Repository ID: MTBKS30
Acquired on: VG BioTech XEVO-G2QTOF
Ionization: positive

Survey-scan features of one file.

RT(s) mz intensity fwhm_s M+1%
608 354.403 1.3e2 4 -
609 182.961 1.8e2 7 -
609 151.032 1.3e2 3 -
609 186.983 3.3e2 1 -
609 224.161 4.9e2 1 -
609 148.055 1.6e2 2 -
609 141.986 1.6e2 2 -
609 148.059 2.5e2 2 -
609 223.991 2.3e2 2 -
609 99.511 1.5e2 1 -
610 94.045 1.9e2 3 -
610 147.930 1.6e2 6 -
610 251.139 1.3e2 3 -
610 160.097 1.7e2 1 -
610 297.240 1.4e2 2 -
610 156.991 2.4e2 4 -
610 195.993 1.5e2 3 -
611 255.232 2.3e2 5 -
611 106.084 1.7e2 1 -
611 169.083 2.0e2 1 -
611 132.529 1.6e2 1 -
611 171.147 1.5e2 4 -
612 90.503 4.0e2 1 -
612 131.532 3.0e2 11 -
612 190.953 1.9e2 2 -
612 190.958 2.6e2 3 -
612 188.954 2.5e2 1 -
612 465.268 1.4e2 4 -
612 284.910 2.2e2 1 -
612 110.019 1.8e2 1 -
612 101.069 1.4e2 4 -
612 169.087 2.2e2 1 -
612 447.255 1.6e2 3 -
612 141.977 1.5e2 3 -
613 130.048 3.2e2 3 -
613 381.081 1.8e2 2 -
613 176.090 2.1e2 1 -
613 128.107 2.3e2 2 -
613 148.060 2.1e2 2 -
613 465.255 1.6e2 8 -
614 186.982 4.3e2 2 -
614 112.521 3.0e2 2 -
614 178.991 1.4e2 2 -
614 283.256 3.0e2 2 -
615 147.929 1.7e2 1 -
615 281.246 1.3e2 1 -
615 224.165 5.9e2 13 -
615 169.088 1.8e2 2 -
616 251.134 1.7e2 4 -
616 297.239 1.6e2 4 -
616 284.914 2.0e2 3 -
616 255.235 1.3e2 4 -
617 251.140 1.3e2 3 -
618 224.161 4.3e2 3 -
619 101.070 2.0e2 4 -
619 279.233 1.6e2 4 -
619 351.281 1.4e2 4 -
619 104.107 1.3e2 5 -
619 311.255 2.4e2 3 -
619 176.090 1.6e2 1 -
619 185.987 1.4e2 3 -
619 163.038 3.4e2 1 -
619 223.988 3.4e2 7 -
619 351.297 1.7e2 4 -
620 148.059 2.5e2 3 -
620 186.979 2.5e2 3 -
620 110.023 1.7e2 2 -
620 151.035 1.6e2 8 -
620 131.533 2.0e2 3 -
620 225.162 1.3e2 2 -
620 188.960 1.6e2 2 -
620 224.165 4.9e2 3 -
620 182.960 2.2e2 4 -
620 255.229 1.8e2 2 -
621 149.021 2.0e2 1 -
621 128.108 3.0e2 1 -
621 351.280 2.1e2 3 -
622 141.982 3.2e2 1 -
622 297.238 1.8e2 2 -
622 284.268 3.0e2 1 -
623 101.070 1.9e2 1 -
623 91.503 2.4e2 5 -
623 90.505 5.4e2 8 -
623 110.021 1.8e2 2 -
623 149.025 1.6e2 4 -
624 178.990 1.8e2 10 -
624 185.987 1.7e2 2 -
624 279.229 1.5e2 2 -
624 94.045 2.3e2 3 -
624 224.164 4.9e2 3 -
624 91.505 2.2e2 2 -
624 176.096 2.1e2 3 -
624 128.104 1.8e2 3 -
624 321.221 1.5e2 3 -
625 140.994 2.9e2 3 -
625 163.042 2.4e2 2 -
625 314.276 1.8e2 5 -
625 190.957 1.6e2 8 -
625 241.216 1.5e2 3 -
626 283.255 4.1e2 3 -
626 156.989 2.4e2 2 -
626 284.265 1.8e2 6 -
626 223.990 2.8e2 3 -
626 148.057 2.1e2 1 -
627 173.132 4.5e2 5 -
627 132.530 2.1e2 3 -
627 314.270 1.5e2 4 -
627 163.039 3.7e2 13 -
629 255.211 3.0e2 4 -
629 182.959 2.7e2 4 -
629 149.023 1.5e2 4 -
629 140.998 1.6e2 6 -
629 186.978 4.3e2 3 -
629 169.084 1.6e2 4 -
630 90.507 5.3e2 4 -
630 101.071 1.9e2 7 -
630 149.930 1.7e2 3 -
630 113.019 3.7e2 2 -
630 130.050 3.8e2 3 -
630 153.128 1.9e2 2 -
630 301.215 2.8e2 6 -
630 297.242 1.5e2 6 -
631 147.931 1.9e2 7 -
631 351.289 3.5e2 4 -
631 284.915 2.3e2 1 -
631 267.270 2.3e2 2 -
631 85.075 2.2e2 1 -
631 156.995 2.0e2 1 -
631 140.992 1.3e2 2 -
632 281.245 1.5e2 2 -
632 142.125 1.4e2 3 -
632 190.955 2.0e2 4 -
632 284.910 2.6e2 10 -
632 255.232 2.4e2 2 -
632 173.129 1.5e2 2 -
632 90.506 5.7e2 6 -
632 532.323 1.6e2 2 -
633 284.265 1.9e2 2 -
633 467.272 1.4e2 2 -
633 351.284 2.3e2 2 -
633 130.048 1.4e2 1 -
633 112.517 3.6e2 2 -
633 182.959 2.4e2 2 -
633 267.266 1.9e2 1 -
633 101.071 1.9e2 2 -
633 224.168 1.7e2 3 -
634 284.274 1.8e2 1 -
634 91.503 3.2e2 3 -
634 265.258 1.4e2 2 -
634 171.152 1.5e2 2 -
634 169.083 1.8e2 1 -
635 284.907 2.8e2 1 -
635 130.051 1.3e2 2 -
635 156.992 1.3e2 3 -
635 223.989 3.7e2 10 -
635 351.290 3.5e2 1 -
635 149.931 2.1e2 1 -
635 182.957 2.0e2 1 -
635 297.247 1.8e2 2 -
635 281.250 1.6e2 4 -
635 354.409 1.3e2 1 -
636 171.147 1.6e2 1 -
636 173.129 1.5e2 2 -
636 267.270 2.3e2 3 -
636 284.916 1.9e2 3 -
636 313.271 5.9e2 4 -
636 188.960 1.6e2 4 -
637 351.287 2.4e2 1 -
637 182.965 1.9e2 2 -
637 283.260 5.3e2 4 -
637 110.020 1.3e2 4 -
637 195.990 1.4e2 4 -
637 180.006 1.4e2 3 -
637 188.957 1.9e2 5 -
638 284.263 1.7e2 3 -
638 111.116 1.4e2 3 -
638 351.297 1.4e2 4 -
638 254.156 1.3e2 3 -
639 90.504 5.7e2 5 -
639 301.219 1.5e2 3 -
639 135.080 1.4e2 4 -
640 91.501 2.3e2 6 -
640 281.247 1.7e2 1 -
640 190.958 1.6e2 7 -
640 112.083 1.5e2 3 -
640 114.018 2.0e2 3 -
640 283.265 5.0e2 3 -
640 186.981 3.4e2 3 -
640 284.907 2.1e2 4 -
641 182.960 2.1e2 5 -
641 279.230 1.6e2 1 -
641 156.992 2.6e2 2 -
641 351.282 1.8e2 5 -
641 195.995 1.7e2 5 -
641 156.988 1.5e2 2 -
641 149.930 1.5e2 6 -
641 85.078 1.3e2 4 -
641 101.071 2.2e2 7 -
642 267.268 2.9e2 5 -
642 169.085 1.8e2 6 -
